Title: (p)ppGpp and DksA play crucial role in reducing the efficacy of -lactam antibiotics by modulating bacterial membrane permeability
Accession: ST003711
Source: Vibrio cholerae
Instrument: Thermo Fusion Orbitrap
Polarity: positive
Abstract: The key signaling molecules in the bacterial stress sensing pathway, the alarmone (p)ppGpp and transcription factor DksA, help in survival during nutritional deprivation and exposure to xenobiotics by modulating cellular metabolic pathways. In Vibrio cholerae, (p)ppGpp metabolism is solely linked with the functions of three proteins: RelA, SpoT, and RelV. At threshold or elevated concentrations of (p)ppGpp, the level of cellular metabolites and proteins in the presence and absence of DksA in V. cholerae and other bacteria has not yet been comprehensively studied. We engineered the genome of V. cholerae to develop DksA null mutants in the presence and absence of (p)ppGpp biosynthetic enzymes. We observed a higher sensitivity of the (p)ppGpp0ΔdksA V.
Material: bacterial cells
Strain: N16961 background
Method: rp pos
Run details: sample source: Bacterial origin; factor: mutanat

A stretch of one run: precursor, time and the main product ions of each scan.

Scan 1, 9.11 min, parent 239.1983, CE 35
239.199|100.0%;
81.070|8.1%;
105.034|7.2%;
123.081|5.9%;
137.061|5.7%;
79.096|5.7%;
209.053|5.3%

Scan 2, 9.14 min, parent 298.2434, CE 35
298.245|100.0%;
84.012|4.9%;
135.142|4.5%;
56.959|4.3%;
124.124|4.1%;
278.756|4.1%;
53.012|3.8%;
162.104|3.7%;
72.091|3.6%

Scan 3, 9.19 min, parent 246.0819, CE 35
246.082|100.0%;
89.096|66.7%;
56.012|59.6%;
92.079|58.3%;
53.953|55.2%;
61.050|51.9%

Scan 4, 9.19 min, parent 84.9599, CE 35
61.470|100.0%;
59.251|99.3%;
52.138|97.1%

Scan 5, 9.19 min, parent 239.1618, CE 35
239.163|100.0%;
81.070|22.5%;
80.978|18.0%;
60.985|14.5%;
84.905|14.3%;
102.908|13.8%

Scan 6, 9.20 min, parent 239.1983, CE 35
239.199|100.0%;
217.053|7.7%;
137.097|7.1%;
51.904|7.0%;
87.082|6.4%;
100.856|6.3%

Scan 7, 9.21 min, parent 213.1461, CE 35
213.147|100.0%;
84.960|32.1%;
104.992|10.4%;
55.055|9.4%;
104.987|9.0%;
67.055|8.8%

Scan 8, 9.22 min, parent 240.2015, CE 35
240.203|100.0%;
90.112|64.2%;
158.082|64.1%;
187.167|62.4%;
166.917|54.1%

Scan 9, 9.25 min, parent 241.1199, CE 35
57.070|100.0%;
109.102|60.1%;
69.070|47.9%;
233.144|46.0%;
83.086|43.8%;
77.945|40.5%;
67.942|39.6%;
88.909|38.6%;
55.920|36.3%;
75.933|33.1%

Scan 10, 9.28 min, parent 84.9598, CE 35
58.065|100.0%;
81.028|99.8%;
58.866|98.7%;
71.529|79.2%;
70.490|78.0%

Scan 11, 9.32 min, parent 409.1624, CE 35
409.164|100.0%;
289.105|0.5%

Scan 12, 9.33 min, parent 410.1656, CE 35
410.167|100.0%;
58.065|1.9%;
140.144|1.6%;
347.711|1.0%;
390.362|1.0%;
123.898|1.0%;
249.845|0.9%;
260.973|0.8%;
130.155|0.8%;
53.892|0.7%

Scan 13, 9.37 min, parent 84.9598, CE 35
63.656|100.0%;
57.841|91.6%;
71.056|87.5%;
53.533|87.0%;
55.717|85.8%;
51.940|79.8%

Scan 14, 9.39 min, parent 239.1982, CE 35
239.199|100.0%;
193.159|21.5%;
95.086|17.1%;
57.070|14.8%;
74.983|14.4%;
69.070|14.3%;
179.097|13.7%;
67.055|13.4%;
123.044|12.2%;
55.920|11.2%

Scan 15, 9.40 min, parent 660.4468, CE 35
274.275|100.0%;
399.246|15.1%;
398.243|13.1%;
519.442|8.7%;
400.247|8.6%;
484.208|7.2%;
169.016|6.9%;
139.899|6.2%;
299.692|6.2%;
401.951|6.0%

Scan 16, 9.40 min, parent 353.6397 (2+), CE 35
137.024|100.0%;
353.641|45.3%;
285.633|15.9%;
141.103|14.9%;
277.119|12.2%;
192.066|8.4%;
233.093|7.1%;
296.257|6.9%;
286.134|6.5%;
138.027|6.0%

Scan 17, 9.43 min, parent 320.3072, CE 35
320.308|100.0%;
258.271|31.9%;
88.076|13.8%;
102.092|13.0%;
256.264|9.9%;
70.066|9.9%;
240.923|9.6%;
218.134|9.3%;
174.954|9.2%;
315.106|9.1%

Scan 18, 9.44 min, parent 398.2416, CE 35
398.243|100.0%

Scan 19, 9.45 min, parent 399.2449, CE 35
399.246|100.0%;
398.243|22.9%

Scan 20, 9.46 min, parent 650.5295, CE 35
274.275|100.0%;
275.279|56.1%;
398.244|3.1%;
88.076|2.5%;
256.265|2.2%;
257.267|1.8%;
106.087|1.4%;
311.970|1.4%;
280.353|1.3%;
617.177|1.2%

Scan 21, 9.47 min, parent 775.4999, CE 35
399.246|100.0%;
398.243|64.1%;
400.249|48.7%

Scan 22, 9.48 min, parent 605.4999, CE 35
230.249|100.0%;
212.238|2.3%;
62.060|1.7%

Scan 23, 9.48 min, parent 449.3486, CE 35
74.097|100.0%;
376.261|7.8%;
449.351|5.1%

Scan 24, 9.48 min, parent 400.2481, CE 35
400.249|100.0%;
399.246|48.2%

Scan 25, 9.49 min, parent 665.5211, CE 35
290.270|100.0%;
242.249|16.2%;
524.477|8.8%;
74.060|4.0%;
398.243|3.9%;
71.086|2.5%;
122.082|2.5%;
523.473|2.4%;
584.688|2.2%;
382.267|2.2%

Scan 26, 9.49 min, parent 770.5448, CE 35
377.264|100.0%;
376.261|66.9%;
378.267|53.4%;
395.234|10.1%;
195.004|6.1%;
394.291|6.0%;
302.187|5.4%;
303.190|4.8%;
395.738|3.0%;
395.296|2.7%

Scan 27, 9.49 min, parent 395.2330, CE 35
378.267|100.0%;
377.264|75.1%;
395.234|23.4%;
57.070|9.0%;
303.191|6.5%;
304.194|4.2%;
302.188|4.1%;
294.190|3.5%;
210.133|3.5%;
58.074|2.8%

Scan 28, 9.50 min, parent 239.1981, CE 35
239.199|100.0%;
95.086|13.5%;
57.070|12.9%;
123.044|10.8%;
65.064|9.6%;
161.018|9.1%;
132.847|8.3%

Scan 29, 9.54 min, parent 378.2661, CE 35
378.267|100.0%;
136.932|73.9%;
154.942|58.8%;
210.968|41.8%;
172.953|18.8%;
192.958|18.1%;
321.212|15.2%;
57.070|14.1%;
228.980|13.7%;
197.985|12.5%

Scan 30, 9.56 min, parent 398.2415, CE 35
398.243|100.0%;
88.076|0.7%

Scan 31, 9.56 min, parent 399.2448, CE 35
399.246|100.0%;
330.058|2.6%;
385.460|2.5%;
298.999|2.5%;
350.906|2.5%;
59.981|2.5%;
319.661|2.3%;
83.999|2.1%

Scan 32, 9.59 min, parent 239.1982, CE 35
239.199|100.0%;
58.897|12.6%;
226.276|11.6%;
57.070|11.0%;
109.065|10.7%;
190.837|10.2%;
63.075|9.8%;
108.117|9.3%

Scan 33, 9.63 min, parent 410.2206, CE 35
410.222|100.0%;
57.070|14.0%;
336.149|12.1%;
326.165|10.1%;
58.065|6.9%;
140.144|5.2%;
327.149|5.1%;
117.046|4.5%;
353.025|4.4%;
81.039|4.2%

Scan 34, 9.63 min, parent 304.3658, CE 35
91.055|100.0%;
212.238|31.4%;
58.066|28.9%

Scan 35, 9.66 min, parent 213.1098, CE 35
213.111|100.0%;
84.960|38.7%;
95.086|22.3%;
57.070|20.1%;
71.049|19.0%;
73.029|16.7%;
151.035|15.8%;
121.101|15.2%;
81.070|14.0%;
86.053|13.7%

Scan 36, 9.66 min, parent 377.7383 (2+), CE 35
475.215|100.0%;
457.205|53.6%;
210.969|27.3%;
136.932|23.0%;
476.220|19.7%;
154.942|19.5%;
192.958|13.5%;
458.208|11.7%;
321.211|9.9%;
401.178|8.9%

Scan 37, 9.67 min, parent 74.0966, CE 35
74.097|100.0%;
64.660|4.9%

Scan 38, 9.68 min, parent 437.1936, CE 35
437.196|100.0%;
303.121|1.0%

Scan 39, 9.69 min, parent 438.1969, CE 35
438.199|100.0%;
303.121|0.7%

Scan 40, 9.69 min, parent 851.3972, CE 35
437.196|100.0%

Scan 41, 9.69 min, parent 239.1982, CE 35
239.199|100.0%;
95.086|13.0%;
57.070|12.3%;
166.083|9.2%;
147.951|8.0%

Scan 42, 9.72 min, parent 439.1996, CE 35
439.202|100.0%;
57.062|4.3%;
50.064|4.2%;
89.060|4.1%;
148.085|4.0%;
231.197|3.9%;
124.891|3.8%;
234.767|3.7%

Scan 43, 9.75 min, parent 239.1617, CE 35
239.163|100.0%;
209.118|6.2%;
96.959|5.9%;
122.889|5.7%;
175.131|5.7%;
217.270|5.7%;
95.086|5.6%;
61.979|5.5%;
126.094|5.3%

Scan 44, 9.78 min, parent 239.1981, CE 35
239.199|100.0%;
81.070|10.5%;
97.012|8.8%;
61.002|8.6%;
83.049|8.4%

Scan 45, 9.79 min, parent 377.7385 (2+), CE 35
475.215|100.0%;
457.204|57.4%;
136.932|26.6%;
154.942|21.9%;
476.218|19.9%;
210.969|17.7%;
192.958|11.9%;
458.208|10.0%;
447.184|9.4%;
321.211|9.1%

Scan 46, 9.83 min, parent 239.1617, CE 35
239.163|100.0%;
179.898|21.8%;
196.204|19.2%;
201.889|18.4%;
124.943|17.1%

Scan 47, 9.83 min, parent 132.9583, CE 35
86.993|100.0%;
105.004|90.2%;
119.019|57.3%;
68.983|55.6%;
101.009|12.4%;
73.065|11.3%

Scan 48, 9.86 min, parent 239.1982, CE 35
239.199|100.0%;
177.017|7.9%;
91.054|7.8%;
179.024|7.6%;
138.915|6.7%;
184.856|6.7%

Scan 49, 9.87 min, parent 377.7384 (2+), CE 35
475.215|100.0%;
457.204|55.8%;
136.932|26.1%;
210.969|20.1%;
154.942|19.6%;
476.219|19.3%;
321.212|11.6%;
192.958|11.3%;
458.208|10.6%;
197.984|8.1%

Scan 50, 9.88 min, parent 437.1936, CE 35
437.195|100.0%;
303.121|2.6%

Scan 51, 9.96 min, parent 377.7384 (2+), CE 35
475.215|100.0%;
457.204|60.6%;
136.932|26.2%;
210.969|25.6%;
476.219|24.8%;
154.942|23.9%;
458.207|16.2%;
321.212|14.4%;
192.958|12.4%;
447.182|10.7%

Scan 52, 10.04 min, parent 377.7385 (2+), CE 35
475.215|100.0%;
457.204|51.9%;
136.932|28.0%;
210.969|25.5%;
154.942|21.8%;
476.219|19.5%;
321.211|13.0%;
192.958|12.0%;
458.208|11.9%;
401.178|8.8%

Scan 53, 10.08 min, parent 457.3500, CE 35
457.352|100.0%

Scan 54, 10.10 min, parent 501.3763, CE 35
501.378|100.0%

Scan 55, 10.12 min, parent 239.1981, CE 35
239.199|100.0%;
119.086|31.5%;
91.055|25.1%;
109.101|10.7%;
57.070|8.9%;
162.811|8.6%;
201.036|8.4%

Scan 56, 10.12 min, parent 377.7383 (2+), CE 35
475.215|100.0%;
457.205|56.2%;
136.932|25.3%;
210.969|24.0%;
476.219|22.7%;
154.942|22.5%;
458.207|13.5%;
192.958|12.1%;
321.211|11.7%;
447.183|10.9%

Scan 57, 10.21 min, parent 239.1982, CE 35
239.199|100.0%;
57.070|17.3%;
167.860|9.5%;
225.738|9.4%;
50.894|9.2%;
119.086|9.1%;
131.856|9.0%;
111.080|8.9%;
219.947|8.8%

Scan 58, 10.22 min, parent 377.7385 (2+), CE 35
475.215|100.0%;
457.204|54.5%;
136.932|25.0%;
154.942|23.4%;
210.968|19.6%;
476.219|19.1%;
458.207|14.6%;
192.958|13.8%;
321.211|10.7%;
172.953|10.3%

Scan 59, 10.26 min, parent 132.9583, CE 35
105.004|100.0%;
86.993|97.1%;
68.983|70.8%;
119.019|54.1%;
101.009|15.5%;
73.065|15.5%;
91.024|11.0%;
123.014|9.8%;
107.007|9.4%

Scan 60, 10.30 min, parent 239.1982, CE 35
239.199|100.0%;
95.086|15.1%;
81.070|12.7%;
74.970|10.0%;
149.941|9.3%;
69.070|9.1%;
73.984|8.7%
